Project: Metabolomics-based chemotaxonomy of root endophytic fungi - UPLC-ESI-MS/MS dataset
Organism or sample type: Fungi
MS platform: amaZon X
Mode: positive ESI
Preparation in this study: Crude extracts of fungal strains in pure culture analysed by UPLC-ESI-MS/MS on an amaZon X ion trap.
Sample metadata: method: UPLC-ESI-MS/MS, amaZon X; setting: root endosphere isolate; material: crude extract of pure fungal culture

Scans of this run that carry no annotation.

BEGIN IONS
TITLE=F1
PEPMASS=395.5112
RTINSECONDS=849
145.0742 8
177.0495 7
195.1116 10
201.1225 9
209.0759 10
211.1079 9
213.2031 8
223.0882 9
225.0811 8
237.1371 14
238.0545 8
239.1338 7
251.1303 34
253.0866 7
255.1543 11
267.1748 12
269.1599 49
270.1222 10
271.1432 16
279.1554 9
281.1891 7
283.1725 13
293.1629 47
294.2057 9
295.2978 9
297.1740 16
307.2344 27
311.1955 94
312.1522 20
325.1941 16
326.1052 8
335.3586 8
337.2347 15
376.2887 25
377.2915 100
378.3517 16
END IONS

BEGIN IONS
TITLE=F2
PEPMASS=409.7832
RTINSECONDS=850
133.1066 12
147.0781 4
173.0689 5
187.0233 7
189.0199 18
199.0951 2
201.1010 4
203.1018 4
217.1142 3
225.0925 3
227.0701 2
229.0697 9
231.1835 3
243.0184 6
251.0950 3
257.1703 8
265.1680 4
267.0905 9
268.1513 4
269.1514 5
281.0107 3
283.1154 21
284.1347 6
285.1328 100
286.1570 16
296.1152 3
297.1289 12
298.1436 4
307.1835 5
311.1946 10
321.1732 4
325.1263 7
339.1410 30
340.2252 5
391.3171 9
393.2884 6
END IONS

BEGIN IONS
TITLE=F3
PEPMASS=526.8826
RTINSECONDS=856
270.2533 100
271.2975 22
282.2988 6
283.2467 1
300.2518 20
301.2486 4
490.4706 1
508.4930 8
509.5125 2
END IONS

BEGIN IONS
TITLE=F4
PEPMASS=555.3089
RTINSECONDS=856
178.9907 2
189.9283 2
210.0220 2
278.2717 1
282.2635 8
283.2494 8
284.0872 2
296.2360 74
297.3259 100
300.2135 13
300.3594 1
301.2707 11
331.1193 3
364.3032 3
371.3175 3
387.3112 2
421.0842 2
423.1185 4
427.3344 2
439.3973 2
478.4445 4
480.2635 2
490.3194 3
493.0220 1
495.1248 2
509.3970 2
511.1068 3
511.3654 4
512.1022 3
517.4588 2
519.2737 2
520.5244 1
535.5162 9
536.2101 3
536.4825 4
538.3401 4
END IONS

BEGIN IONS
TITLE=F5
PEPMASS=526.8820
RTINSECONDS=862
226.2595 2
265.2804 2
270.2849 100
271.2934 13
272.2280 2
282.2983 5
283.2962 3
300.2429 18
301.2964 4
327.1620 1
467.2217 1
468.2074 2
479.2017 1
484.1068 1
490.5029 4
508.4950 6
509.5099 4
510.5840 1
END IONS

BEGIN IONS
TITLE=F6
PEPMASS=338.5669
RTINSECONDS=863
106.0780 12
134.0668 100
135.0344 24
142.0838 6
143.0219 5
149.0693 5
157.1468 6
163.1114 11
165.1104 12
170.0568 8
184.9281 5
190.8968 7
202.9726 6
226.1993 8
227.0724 19
238.8979 10
243.1288 6
247.9757 5
251.0397 6
253.1497 6
261.2392 6
263.1465 5
265.2097 7
266.2167 35
267.1890 93
268.1483 14
280.2382 7
282.2780 10
283.1985 13
288.7094 6
293.1468 7
295.1781 5
296.3109 12
296.9281 6
303.2582 79
319.2933 6
END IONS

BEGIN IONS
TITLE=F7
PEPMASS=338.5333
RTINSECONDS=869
107.1186 6
109.0832 6
121.0847 6
123.0741 4
128.0730 3
135.0552 7
137.1234 3
149.1003 9
151.0879 2
153.1226 3
163.0712 8
165.1711 3
167.1846 5
177.1611 6
179.1831 4
181.0635 3
191.1689 6
193.1830 2
195.1292 3
198.1911 10
205.0680 5
212.1718 8
219.0989 4
226.1763 6
233.1984 7
237.2784 4
240.2120 6
247.2445 4
254.1872 5
268.1929 5
282.2931 5
296.3133 3
303.3051 100
304.2563 21
321.3066 98
322.2737 18
END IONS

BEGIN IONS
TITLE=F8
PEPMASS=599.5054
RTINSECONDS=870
261.0410 31
295.7727 27
296.1373 75
296.9982 15
298.1360 39
299.0944 13
300.3390 12
309.2097 11
327.1781 11
329.0219 17
371.2270 54
376.6836 12
379.0783 15
395.3839 11
399.9908 11
425.2718 19
436.1157 12
449.1728 20
467.0201 14
480.1778 17
493.2270 22
511.2451 28
527.4774 13
532.8038 12
537.2141 21
551.0444 27
555.2042 100
562.4235 24
579.1055 16
580.0728 22
580.3102 12
581.0898 23
581.4528 19
582.3873 17
583.3967 30
597.3564 20
END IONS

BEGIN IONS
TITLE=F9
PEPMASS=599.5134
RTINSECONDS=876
261.0583 5
263.2093 6
271.2577 7
278.2092 4
279.3380 4
297.0408 6
311.2301 11
313.1673 33
314.0887 4
329.1776 13
330.1172 8
331.4097 4
371.1901 100
372.1758 29
392.1446 6
449.2398 7
467.2080 5
473.2722 4
487.3264 5
493.2546 5
511.2985 4
537.2926 10
555.2827 27
556.2475 8
557.2094 4
563.3679 6
564.1491 5
570.4843 4
579.4376 4
579.7447 5
580.2843 6
581.2043 6
581.4625 7
582.2590 4
583.2872 4
590.6827 7
END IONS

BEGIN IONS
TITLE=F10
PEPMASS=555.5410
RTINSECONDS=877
170.9905 17
215.1158 11
254.9609 15
255.2528 16
256.2719 9
259.0900 8
271.1047 20
273.1202 10
283.2373 15
283.8667 10
297.3522 9
306.9912 9
313.1395 51
314.1215 12
361.1044 19
371.1339 16
375.1621 12
389.2658 22
390.0219 11
405.2231 28
416.3342 11
423.2373 12
434.6781 12
467.2464 19
493.2255 16
498.1192 11
511.2012 100
512.2019 14
519.2421 18
535.3954 36
535.7517 13
536.2141 40
536.4522 14
537.1801 24
538.4214 23
539.0858 10
END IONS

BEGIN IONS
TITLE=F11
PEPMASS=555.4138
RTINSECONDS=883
207.0843 15
245.1156 16
256.0845 11
259.0530 11
271.1433 18
295.1160 12
296.3359 11
298.2636 40
300.3340 11
301.1270 25
311.3651 10
313.0978 56
369.2726 16
371.2367 14
398.3126 15
404.1859 10
405.3982 13
423.1628 31
427.3968 18
436.9595 12
445.1155 17
467.2091 21
471.3043 10
493.1781 12
494.3283 13
505.3698 11
511.2188 100
512.2194 25
514.3660 10
522.3969 12
536.3143 26
537.2335 59
538.4347 31
539.4377 20
553.1538 10
553.5879 10
END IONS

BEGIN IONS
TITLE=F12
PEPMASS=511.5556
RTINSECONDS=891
197.0163 27
212.9831 9
227.0530 9
255.0815 100
256.2943 32
273.0674 7
282.9922 7
283.1868 15
301.1158 8
303.9282 7
311.1470 9
317.2754 8
325.0831 13
335.1802 9
349.0918 8
361.2511 10
362.1782 9
362.4062 6
379.2852 18
409.2682 6
410.2108 9
423.0476 20
441.3658 12
447.2044 11
449.1383 28
467.2544 75
468.2414 9
479.2423 7
482.4119 9
488.6797 8
492.4340 21
493.1757 13
493.3812 10
494.2463 9
495.1898 43
502.7096 8
END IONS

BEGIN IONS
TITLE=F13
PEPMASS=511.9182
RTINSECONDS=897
154.9877 3
197.0649 15
202.0530 5
213.0689 3
240.0220 2
255.1158 100
256.1213 7
273.1780 3
274.0094 3
283.1069 5
283.3083 4
290.1157 2
312.3345 5
326.9620 3
328.2094 4
335.2406 2
353.2094 4
377.3032 3
381.7720 4
383.3344 5
394.2137 5
418.3075 2
423.1186 4
425.2853 3
455.1470 3
467.1645 22
468.1275 5
472.2721 7
481.7764 3
482.4594 4
491.4167 2
491.9868 2
492.2780 10
493.3785 7
494.3447 7
509.4301 3
END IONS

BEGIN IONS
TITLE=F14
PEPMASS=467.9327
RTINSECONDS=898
180.0220 16
223.8968 11
230.1156 10
237.9907 10
239.0331 15
239.2059 10
273.0963 16
294.1780 12
299.3157 12
309.1607 13
319.2726 11
335.2466 14
339.2211 36
343.2653 11
353.2408 10
366.2750 11
404.9601 14
409.3593 13
409.9907 12
410.6521 12
415.3924 17
418.4474 30
419.2357 12
421.2911 15
423.2107 49
424.1986 12
433.2673 13
445.2716 14
447.3358 47
448.3777 100
449.2160 28
449.5031 16
451.1892 36
463.2872 34
465.4436 12
466.3995 10
END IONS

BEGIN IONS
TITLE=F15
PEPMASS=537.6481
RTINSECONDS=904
177.1710 1
197.1046 17
213.0257 10
213.1348 2
221.1156 1
224.0564 2
246.1779 1
255.1331 100
256.1092 10
257.1308 2
297.2028 1
343.3174 1
421.3614 1
436.3342 1
437.1467 1
439.0854 2
455.1973 2
457.2719 1
461.2987 1
465.4597 2
478.1155 1
479.3809 1
480.4282 1
491.3253 5
492.3226 3
493.3029 2
518.3397 1
519.2842 1
520.4180 2
521.6822 2
527.4281 1
END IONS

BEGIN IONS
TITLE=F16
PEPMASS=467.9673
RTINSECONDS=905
198.9335 22
203.1080 15
215.0422 28
231.1781 21
239.0659 60
242.0914 26
245.1470 20
273.0240 23
283.1403 49
286.0844 28
291.1474 20
299.2924 17
309.1891 26
310.9907 24
323.1803 14
327.1935 20
350.2402 15
353.3898 21
355.0092 35
358.1466 16
361.0711 29
373.3343 17
376.2095 20
405.1549 20
418.1982 27
420.7269 37
421.1973 35
423.1765 100
424.1631 30
433.2868 34
434.2571 52
448.5189 69
449.2097 46
449.4054 49
450.3872 17
451.2832 23
END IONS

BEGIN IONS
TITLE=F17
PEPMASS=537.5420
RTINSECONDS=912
197.0720 27
213.0724 5
215.2269 4
239.0679 3
255.0893 100
256.0800 16
276.8686 3
283.1600 3
314.2722 3
349.2062 3
353.1912 3
367.1754 4
369.0387 5
381.0422 4
397.2668 5
415.2720 4
421.2932 6
425.3128 3
436.1832 4
465.7094 3
469.2520 3
471.2415 3
477.3659 3
479.4695 3
491.2257 8
491.4247 4
492.2850 3
493.1627 6
495.2435 6
518.2010 3
518.4736 5
519.3694 9
520.4429 9
521.2579 8
524.8093 3
527.9913 6
END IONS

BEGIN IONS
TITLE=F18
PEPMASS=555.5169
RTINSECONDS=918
205.1156 9
228.1470 11
228.9595 9
286.9201 30
296.1437 11
297.3347 12
298.2573 19
327.1994 13
328.0219 16
329.0864 9
329.3156 23
329.8975 16
345.0774 9
361.1159 10
370.8041 10
371.1499 12
383.1783 13
405.1736 36
413.3517 19
414.3031 9
427.8030 15
429.1115 10
449.2140 30
467.1314 12
469.0254 13
485.1173 10
494.3030 18
496.5876 14
509.3046 13
511.2147 100
512.3073 21
521.2585 19
524.3036 28
537.3442 38
538.4050 9
539.2137 17
END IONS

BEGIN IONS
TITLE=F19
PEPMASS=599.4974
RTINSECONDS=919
257.1332 11
272.1078 12
273.0870 17
279.1808 10
304.0218 10
313.1882 30
314.1124 82
315.2650 20
316.2339 13
317.1390 14
319.0886 8
321.2903 14
349.4289 18
352.3035 11
371.2247 10
397.2092 10
399.2411 9
405.0932 9
415.2886 12
423.2548 12
449.1853 11
455.2619 8
467.4920 15
484.3972 8
493.1358 12
494.0462 14
512.2716 12
537.3107 31
553.2434 9
555.2589 100
556.2181 17
565.5853 15
569.8032 10
581.3431 30
597.4080 45
597.6248 13
END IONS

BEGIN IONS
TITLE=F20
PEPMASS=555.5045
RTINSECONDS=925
157.0218 13
222.9909 9
235.0245 8
257.0378 10
262.2718 10
273.0677 16
298.0923 9
301.3367 7
303.0839 10
327.0595 13
349.1183 10
370.1155 7
371.1512 17
375.2408 16
377.3497 10
378.9606 9
423.1358 36
426.2097 8
441.1768 9
442.3970 13
449.2034 24
457.2086 8
467.2678 23
479.2274 11
493.2244 29
494.2094 11
500.2720 11
509.3936 13
511.2445 100
512.2204 32
518.3655 9
521.3654 7
535.9281 8
536.3723 10
537.2524 24
538.4103 8
END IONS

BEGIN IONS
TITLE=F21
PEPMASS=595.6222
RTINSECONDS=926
213.0419 3
215.1781 1
255.1094 26
256.0257 4
271.1365 18
272.1255 3
273.1330 2
303.0530 1
308.0219 1
312.1793 2
313.1830 100
314.1484 16
317.1196 3
339.3030 1
355.2937 2
407.8978 1
455.4284 1
495.2625 1
509.2239 2
511.1653 5
512.2343 2
523.1785 1
537.4133 3
547.8031 2
549.2601 2
560.2120 1
560.3943 1
576.1827 2
576.4795 2
576.6954 1
577.2795 35
578.2091 9
579.2107 2
580.0898 1
END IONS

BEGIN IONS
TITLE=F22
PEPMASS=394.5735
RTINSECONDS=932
117.0367 3
119.0968 1
133.1007 3
134.1145 100
135.1055 8
136.0961 2
171.0091 3
185.0532 1
197.1335 1
199.2401 1
211.1105 3
224.0289 1
240.1152 1
249.2077 2
251.0843 4
252.0578 2
253.1074 3
267.1397 2
268.1129 5
269.1010 4
270.1197 1
282.1673 14
308.1487 3
308.2993 1
309.2643 3
310.1473 1
322.2478 24
322.7478 1
323.2242 48
324.1524 4
325.1326 1
336.2666 1
350.1791 1
378.3987 1
END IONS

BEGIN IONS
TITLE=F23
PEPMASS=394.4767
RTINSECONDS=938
134.0932 39
135.0817 6
171.1065 5
173.1316 2
180.9762 2
183.1043 3
199.0618 6
209.0952 3
211.0819 9
213.1448 3
223.1723 3
225.0733 6
227.1116 4
239.1043 2
241.1103 3
249.1098 2
251.1352 8
252.2056 3
253.1051 3
265.1535 4
267.1656 19
268.1204 100
269.1607 42
270.1650 4
279.2488 2
282.2232 3
283.2184 5
291.0988 4
297.1514 3
309.2114 6
322.2477 11
323.2203 18
324.1577 6
335.2145 14
336.2248 5
375.2526 9
END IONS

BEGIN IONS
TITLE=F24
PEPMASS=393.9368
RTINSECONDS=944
134.0746 100
135.1324 8
144.0655 2
157.0949 3
161.0363 2
199.1064 9
210.9982 4
211.2066 3
212.1037 3
221.0252 2
225.1386 5
227.1177 4
239.0098 2
251.0927 6
252.1331 5
253.0813 3
254.1705 2
267.1260 22
268.1196 78
269.1394 38
270.2653 4
281.1358 3
282.1936 10
283.2699 6
308.2312 10
309.1082 7
319.1573 2
322.2255 36
323.2703 43
324.1833 6
335.2256 14
336.2308 6
349.2932 2
375.2434 4
376.2447 2
377.2240 2
END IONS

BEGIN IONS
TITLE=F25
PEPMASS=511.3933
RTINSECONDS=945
188.8969 14
244.0848 19
254.2738 14
270.2094 19
283.1727 45
285.0363 22
310.2724 15
319.0840 17
327.1245 30
351.1777 14
365.2718 18
377.2034 25
383.2076 22
385.2717 13
393.2274 14
397.2717 14
407.3042 27
421.3344 18
436.3061 15
437.1825 40
438.5193 47
449.1823 20
450.2122 45
455.3507 26
461.2094 16
465.0852 22
465.4247 15
466.3968 15
467.2321 100
468.1991 24
491.3952 27
492.4364 19
493.4232 49
494.1713 16
495.3217 30
509.1182 13
END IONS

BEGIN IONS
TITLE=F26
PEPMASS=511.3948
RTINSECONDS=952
157.0958 9
187.0532 7
215.1079 21
229.0531 10
245.0843 12
254.2247 9
258.0842 9
263.2090 13
267.2098 12
273.2213 7
277.1490 9
282.3327 24
282.8672 10
283.1350 39
327.1995 32
330.2406 25
379.1932 41
385.2719 7
397.1869 10
405.1299 25
418.2404 13
423.2320 14
447.2406 7
449.1513 28
449.2697 13
452.3029 9
453.0851 8
463.4140 7
467.1742 100
468.3078 11
469.3033 9
471.8968 10
493.3065 38
494.3033 16
509.1906 10
509.5385 8
END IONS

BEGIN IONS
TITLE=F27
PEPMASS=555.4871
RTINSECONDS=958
188.0839 11
191.1151 7
213.0197 9
260.9592 7
298.3599 40
301.1154 11
327.1507 14
335.0895 21
347.0743 13
355.2092 10
361.0307 19
371.1113 36
379.4306 18
381.1783 18
400.3586 20
405.2382 19
411.3344 11
423.1765 16
428.4285 18
443.2407 20
449.2873 36
453.3031 11
467.1956 63
469.3029 14
488.0843 36
493.2330 68
494.2404 12
509.4277 8
511.3007 100
512.1803 28
524.3032 25
536.3822 9
537.2141 11
538.4329 12
539.2105 12
553.2719 9
END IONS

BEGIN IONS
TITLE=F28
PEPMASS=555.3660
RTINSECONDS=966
199.1782 4
213.8412 9
217.0843 4
245.2409 2
275.0844 4
303.1733 3
305.1154 4
313.1230 100
314.1232 14
315.1674 12
326.9595 2
340.9596 2
346.1467 2
385.3039 2
405.0052 7
405.2567 7
423.1348 10
449.1308 6
466.3055 4
467.1529 12
493.2722 7
494.0544 3
499.2738 13
500.1636 5
500.4966 3
507.5216 2
510.3968 4
511.2273 23
511.4307 6
512.2778 12
517.3965 2
526.4296 3
535.4902 2
537.1576 3
537.4047 3
539.4008 9
END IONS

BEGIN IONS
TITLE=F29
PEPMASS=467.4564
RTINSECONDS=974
133.0218 36
183.0155 9
214.8657 17
239.1517 42
240.1468 12
267.0218 23
270.2404 10
283.0206 30
286.1154 10
288.7733 11
297.1467 9
301.1469 9
310.9346 12
336.0540 9
337.1577 16
353.3031 10
354.9963 14
355.3393 10
358.2404 17
360.2433 9
379.1356 17
395.4594 9
405.1811 26
408.4908 12
409.2289 19
410.6793 9
412.2094 13
417.2002 12
421.3458 47
423.1836 100
424.2190 26
430.4014 15
448.2641 11
449.3954 30
450.4482 17
451.3577 50
END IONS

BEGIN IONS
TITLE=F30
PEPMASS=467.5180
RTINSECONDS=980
167.9593 27
191.2045 64
195.0043 18
221.0575 19
239.1303 100
261.2108 35
280.2413 29
283.1044 91
287.3072 25
317.2798 18
335.0844 28
341.2202 43
350.3968 18
354.9867 19
355.1478 23
361.1134 59
377.2290 18
379.0914 28
386.3927 29
399.1269 22
404.9969 29
412.3040 25
420.1470 19
421.2524 85
423.1558 76
424.1507 33
424.7730 32
427.2732 24
437.2408 28
439.9916 42
445.8657 46
448.2551 41
449.3251 39
450.3125 28
451.1288 26
451.3263 18
END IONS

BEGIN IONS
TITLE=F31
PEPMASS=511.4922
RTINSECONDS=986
195.1667 10
201.0437 31
245.1468 18
256.2896 15
283.0783 24
283.2617 22
286.0221 12
296.3025 17
304.0469 9
305.1509 12
327.1522 58
335.2111 12
347.0847 10
348.1470 13
361.1779 14
378.9595 9
385.1877 14
395.2363 15
406.1468 12
410.3971 10
423.0926 15
423.2717 18
425.2407 15
437.3659 9
439.3030 21
449.1253 34
450.2403 11
451.3043 10
453.2764 19
466.3095 22
467.2814 100
468.1810 16
491.5164 10
492.4429 20
493.2769 19
495.1179 16
END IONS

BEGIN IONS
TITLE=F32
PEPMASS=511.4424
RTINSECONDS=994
151.1157 8
182.1154 7
214.0534 7
215.0027 8
217.1468 7
229.2094 12
254.2099 13
257.1469 18
259.0797 16
260.0527 6
283.2169 51
285.0353 8
287.0738 7
301.1157 9
317.0910 13
327.2322 36
360.4286 14
361.0621 16
367.0842 12
373.0845 6
405.2127 29
411.1783 10
441.1786 9
449.2545 13
454.3052 12
460.3968 7
465.2812 8
467.1491 100
467.2913 27
468.2102 13
476.0231 10
483.3832 10
492.4949 9
493.2927 32
495.2432 11
506.4606 13
END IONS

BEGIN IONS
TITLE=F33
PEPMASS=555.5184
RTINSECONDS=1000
215.0210 5
237.0847 5
265.1168 10
273.1914 13
276.2495 7
280.0844 10
287.1467 5
327.1022 12
349.0474 8
365.0220 5
371.2916 7
395.1154 8
408.0531 6
417.2720 7
419.1468 6
420.1209 5
423.0861 15
423.4100 5
426.1782 6
444.1157 9
449.2744 33
451.2099 7
466.1193 5
467.2639 17
475.3357 5
476.4278 5
493.2888 12
494.3661 5
509.1921 8
511.2631 100
512.1937 29
519.3851 11
537.1931 20
538.4565 10
539.2183 5
540.1468 5
END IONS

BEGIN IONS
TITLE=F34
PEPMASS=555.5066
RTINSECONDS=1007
242.9907 5
277.1239 15
311.2090 6
314.2935 5
317.0173 18
321.1780 10
327.2095 4
345.1783 13
362.1167 12
363.2719 7
371.0912 24
376.2718 4
379.0585 8
385.3344 11
406.1484 7
410.2499 4
424.2092 6
435.0845 7
436.3009 6
448.1468 7
449.1450 9
467.1483 23
471.6782 6
473.2096 8
478.5134 6
482.4279 9
493.2563 25
494.1721 6
494.7017 10
511.2359 100
512.2898 13
514.2898 5
535.3249 13
536.2394 7
538.1193 5
538.4606 8
END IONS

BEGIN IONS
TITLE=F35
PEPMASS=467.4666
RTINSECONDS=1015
134.0220 10
137.1467 12
163.1485 13
195.1783 11
198.9281 10
199.1424 10
217.0632 10
239.0817 61
269.1468 10
283.1288 26
301.2407 17
310.0459 17
311.0396 17
339.1373 27
340.2401 10
355.0219 19
355.3702 14
361.1326 12
371.2095 24
379.2087 25
386.7119 12
394.2097 11
407.1602 24
412.2405 24
415.4415 22
417.5039 10
422.2445 16
423.1702 100
424.1031 11
424.3371 17
448.3224 18
449.2097 18
450.8543 10
451.2317 59
451.4440 16
452.1472 19
END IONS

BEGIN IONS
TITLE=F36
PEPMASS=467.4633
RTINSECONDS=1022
167.9906 23
199.1133 17
213.0842 13
239.1032 62
254.2409 16
258.9596 13
273.1780 12
283.0955 38
285.0231 24
300.1780 12
311.0554 27
317.1051 23
337.0858 13
342.3343 13
361.0186 14
362.2407 18
379.2205 30
392.3967 13
405.1165 15
410.2676 72
411.2955 19
419.1786 24
422.1577 23
423.1554 100
431.6782 18
435.3969 13
440.8374 16
444.8030 15
447.1824 13
448.0845 23
448.3097 39
449.3160 19
450.3991 18
451.1705 54
451.3597 21
465.4194 33
END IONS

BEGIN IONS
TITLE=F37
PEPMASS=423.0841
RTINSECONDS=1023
134.1184 7
147.0356 1
148.1033 7
149.0193 3
162.1670 3
194.9654 2
195.1109 1
211.2409 1
239.1217 2
296.1951 4
307.2094 1
308.2718 1
321.0943 2
322.2089 12
323.2629 4
336.2569 100
337.2385 35
337.8981 1
338.2120 6
350.2183 8
351.2428 5
352.2726 3
364.3052 6
365.2903 3
377.3195 3
378.2324 2
379.2753 2
380.1155 2
404.8081 1
421.0325 1
END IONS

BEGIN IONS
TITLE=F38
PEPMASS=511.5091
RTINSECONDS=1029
149.0844 8
169.1773 8
179.1468 16
205.0843 7
241.1490 9
256.2422 15
283.1743 56
285.2242 11
301.1293 11
302.0233 10
307.1781 8
311.2717 11
327.1463 21
335.0912 15
339.2095 7
353.0880 12
370.2407 8
379.1240 10
391.2717 19
397.1470 7
419.7763 32
423.4082 11
431.3987 9
449.2065 24
450.4914 14
451.3344 14
452.0842 11
455.3169 15
461.4913 11
467.1657 100
468.1414 21
476.2880 15
493.2624 36
494.5965 9
509.2740 13
509.5592 14
END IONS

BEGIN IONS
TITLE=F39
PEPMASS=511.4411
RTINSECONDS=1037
177.2094 9
181.0530 8
185.0222 8
190.9282 12
214.8965 9
223.9912 9
239.1140 19
240.9906 8
260.9905 9
283.1321 31
284.2404 10
285.2719 11
317.0026 8
327.1698 12
330.3138 12
337.1130 19
341.3651 13
345.1529 15
353.2718 10
360.9981 10
366.0750 11
379.2780 10
395.2137 10
405.2718 10
415.2409 10
421.3712 18
423.1115 19
449.1888 34
451.3343 9
462.2404 14
467.1795 100
468.0925 30
493.2607 13
494.3703 16
495.4052 24
504.8672 12
END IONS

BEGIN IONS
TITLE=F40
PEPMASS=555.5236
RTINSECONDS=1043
217.1782 13
227.1469 10
258.0217 17
259.0356 13
298.3030 9
315.3031 10
317.1783 9
327.2251 21
361.1711 10
371.1779 18
399.2566 15
405.2988 26
420.0843 9
423.1792 28
449.2757 33
466.3348 14
467.1545 51
477.1783 10
486.8656 14
493.2345 16
495.1781 12
505.4596 16
508.2717 18
510.2193 24
511.2114 100
512.2078 22
513.0618 8
513.2749 15
518.2747 9
520.3973 12
536.8830 14
537.2992 46
538.0590 25
538.4849 44
539.0913 13
553.1469 10
END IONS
